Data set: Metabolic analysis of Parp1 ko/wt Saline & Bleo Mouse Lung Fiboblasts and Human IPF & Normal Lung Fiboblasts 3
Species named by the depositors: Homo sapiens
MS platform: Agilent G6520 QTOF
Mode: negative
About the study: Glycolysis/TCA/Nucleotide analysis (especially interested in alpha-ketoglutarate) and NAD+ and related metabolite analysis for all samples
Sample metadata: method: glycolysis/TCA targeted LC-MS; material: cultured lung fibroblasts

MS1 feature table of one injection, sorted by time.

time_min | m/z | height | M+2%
3.05 | 711.496 | 2.5e3 | -
3.05 | 171.137 | 2.0e3 | -
3.05 | 247.040 | 1.7e3 | -
3.05 | 806.574 | 1.4e3 | -
3.05 | 704.539 | 1.3e3 | -
3.05 | 327.232 | 9.4e2 | -
3.05 | 709.940 | 9.0e2 | -
3.06 | 713.511 | 3.2e3 | -
3.06 | 183.006 | 9.4e2 | -
3.08 | 172.957 | 2.8e3 | -
3.08 | 781.558 | 1.6e3 | -
3.08 | 240.063 | 1.4e3 | -
3.08 | 580.351 | 8.1e2 | -
3.09 | 304.063 | 2.1e3 | -
3.09 | 807.519 | 1.5e3 | -
3.09 | 809.539 | 8.9e2 | -
3.09 | 209.072 | 8.8e2 | -
3.09 | 646.466 | 8.0e2 | -
3.11 | 217.019 | 3.1e3 | -
3.11 | 269.243 | 9.5e2 | -
3.11 | 305.247 | 8.1e2 | -
3.11 | 826.565 | 7.7e2 | -
3.13 | 303.073 | 1.2e3 | -
3.13 | 327.229 | 8.2e2 | -
3.13 | 849.614 | 7.9e2 | -
3.13 | 489.279 | 7.9e2 | -
3.14 | 154.946 | 1.7e3 | -
3.14 | 590.456 | 1.4e3 | -
3.14 | 327.109 | 1.1e3 | -
3.16 | 229.085 | 2.0e3 | -
3.16 | 163.060 | 1.8e3 | -
3.16 | 645.451 | 1.6e3 | -
3.16 | 229.047 | 1.4e3 | -
3.16 | 704.606 | 8.2e2 | -
3.18 | 616.461 | 2.5e3 | -
3.18 | 357.928 | 1.2e3 | -
3.18 | 254.095 | 1.2e3 | -
3.18 | 177.041 | 8.8e2 | -
3.19 | 796.016 | 1.3e3 | -
3.19 | 632.483 | 1.3e3 | -
